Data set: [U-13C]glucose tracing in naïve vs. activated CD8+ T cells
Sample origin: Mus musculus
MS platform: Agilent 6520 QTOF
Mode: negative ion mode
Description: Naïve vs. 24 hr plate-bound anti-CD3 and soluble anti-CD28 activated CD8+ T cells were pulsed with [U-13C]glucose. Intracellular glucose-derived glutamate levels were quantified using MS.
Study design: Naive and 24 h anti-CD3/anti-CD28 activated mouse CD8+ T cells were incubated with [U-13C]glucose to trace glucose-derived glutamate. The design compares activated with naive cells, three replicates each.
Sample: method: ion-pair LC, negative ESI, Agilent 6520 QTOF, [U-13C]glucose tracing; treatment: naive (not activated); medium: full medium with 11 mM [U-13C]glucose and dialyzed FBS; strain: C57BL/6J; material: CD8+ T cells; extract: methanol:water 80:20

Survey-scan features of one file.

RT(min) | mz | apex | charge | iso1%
6.53 | 1203.608 | 2.5e3 | - | -
6.53 | 980.016 | 2.5e3 | - | -
6.53 | 1099.977 | 2.4e3 | - | -
6.53 | 1234.589 | 2.2e3 | - | -
6.53 | 1227.259 | 2.2e3 | - | -
6.53 | 1194.604 | 2.2e3 | - | -
6.53 | 867.389 | 2.2e3 | - | -
6.53 | 772.763 | 2.1e3 | - | -
6.53 | 1132.635 | 2.1e3 | - | -
6.53 | 1187.276 | 2.0e3 | - | -
6.53 | 316.909 | 2.0e3 | - | -
6.53 | 900.047 | 2.0e3 | - | -
6.53 | 952.696 | 1.9e3 | - | -
6.53 | 1267.247 | 1.9e3 | - | -
6.53 | 1121.958 | 1.7e3 | - | -
6.53 | 505.836 | 1.7e3 | - | -
6.53 | 932.705 | 1.7e3 | - | -
6.53 | 1394.534 | 1.7e3 | - | -
6.53 | 1252.593 | 1.6e3 | - | -
6.53 | 218.933 | 1.6e3 | - | -
6.53 | 436.867 | 1.5e3 | - | -
6.53 | 972.690 | 1.5e3 | - | -
6.53 | 1072.657 | 1.4e3 | - | -
6.53 | 1347.219 | 1.4e3 | - | -
6.53 | 1179.948 | 1.4e3 | - | -
6.53 | 1259.927 | 1.4e3 | - | -
6.53 | 1314.567 | 1.4e3 | - | -
6.53 | 1052.660 | 1.4e3 | - | -
6.53 | 1139.959 | 1.4e3 | - | -
6.53 | 1307.231 | 1.4e3 | - | -
6.53 | 1263.587 | 1.3e3 | - | -
6.53 | 626.796 | 1.2e3 | - | -
6.53 | 338.891 | 1.1e3 | - | -
6.53 | 178.940 | 1.8e3 | - | -
6.53 | 652.799 | 2.6e3 | - | -
6.53 | 832.734 | 1.7e3 | - | -
6.53 | 292.923 | 1.1e3 | - | -
6.55 | 1078.624 | 1.6e3 | - | -
6.55 | 729.737 | 2.1e3 | - | -
6.55 | 909.679 | 1.3e3 | - | -
6.55 | 920.666 | 1.3e3 | - | -
6.55 | 969.656 | 1.1e3 | - | -
6.55 | 549.800 | 2.9e3 | - | -
6.55 | 328.879 | 1.8e3 | - | -
6.55 | 980.646 | 1.8e3 | - | -
6.55 | 789.719 | 1.7e3 | - | -
6.55 | 691.741 | 1.3e3 | - | -
6.55 | 811.699 | 1.3e3 | - | -
6.55 | 1002.631 | 1.2e3 | - | -
6.56 | 882.669 | 2.8e3 | - | -
6.56 | 609.779 | 2.5e3 | - | -
6.56 | 560.791 | 2.2e3 | - | -
6.56 | 217.026 | 2.2e3 | - | -
6.56 | 800.707 | 1.5e3 | - | -
6.56 | 489.821 | 1.2e3 | - | -
6.56 | 248.962 | 3.5e3 | - | -
6.56 | 230.077 | 2.3e3 | - | -
6.56 | 680.746 | 1.9e3 | - | -
6.56 | 926.641 | 1.3e3 | - | -
6.56 | 322.914 | 1.3e3 | - | -
6.56 | 631.762 | 1.1e3 | - | -
6.56 | 396.864 | 1.1e3 | - | -
6.56 | 686.797 | 1.1e3 | - | -
6.57 | 254.926 | 3.4e3 | - | -
6.57 | 544.952 | 2.9e3 | - | -
6.57 | 566.935 | 2.8e3 | - | -
6.57 | 277.034 | 2.6e3 | - | -
6.57 | 784.693 | 2.2e3 | - | -
6.57 | 904.656 | 2.0e3 | - | -
6.57 | 110.045 | 1.7e3 | - | -
6.57 | 680.752 | 1.7e3 | - | -
6.57 | 89.042 | 1.5e3 | - | -
6.57 | 395.106 | 1.1e3 | - | -
6.57 | 593.851 | 1.1e3 | - | -
6.57 | 675.814 | 1.1e3 | - | -
6.57 | 281.046 | 1.1e3 | - | -
6.57 | 424.994 | 3.5e3 | - | -
6.57 | 186.938 | 2.7e3 | - | -
6.57 | 298.067 | 1.8e3 | - | -
6.57 | 544.773 | 1.8e3 | - | -
6.57 | 248.071 | 1.6e3 | - | -
6.57 | 340.858 | 1.5e3 | - | -
6.57 | 187.080 | 1.4e3 | - | -
6.57 | 90.019 | 1.3e3 | - | -
6.57 | 180.975 | 1.1e3 | - | -
6.57 | 215.032 | 2.9e3 | - | -
6.57 | 136.051 | 2.8e3 | - | -
6.57 | 61.988 | 2.4e3 | - | -
6.57 | 225.056 | 1.8e3 | - | -
6.57 | 420.144 | 1.2e3 | - | -
6.58 | 154.062 | 2.4e3 | - | -
6.58 | 260.891 | 2.2e3 | - | -
6.58 | 664.736 | 1.8e3 | - | -
6.58 | 402.834 | 1.6e3 | - | -
6.58 | 384.950 | 1.1e3 | - | -
6.60 | 373.125 | 1.2e3 | - | -
6.61 | 102.957 | 1.2e3 | - | -
6.61 | 156.925 | 1.6e3 | - | -
6.61 | 394.845 | 1.6e3 | - | -
6.61 | 114.992 | 1.1e3 | - | -
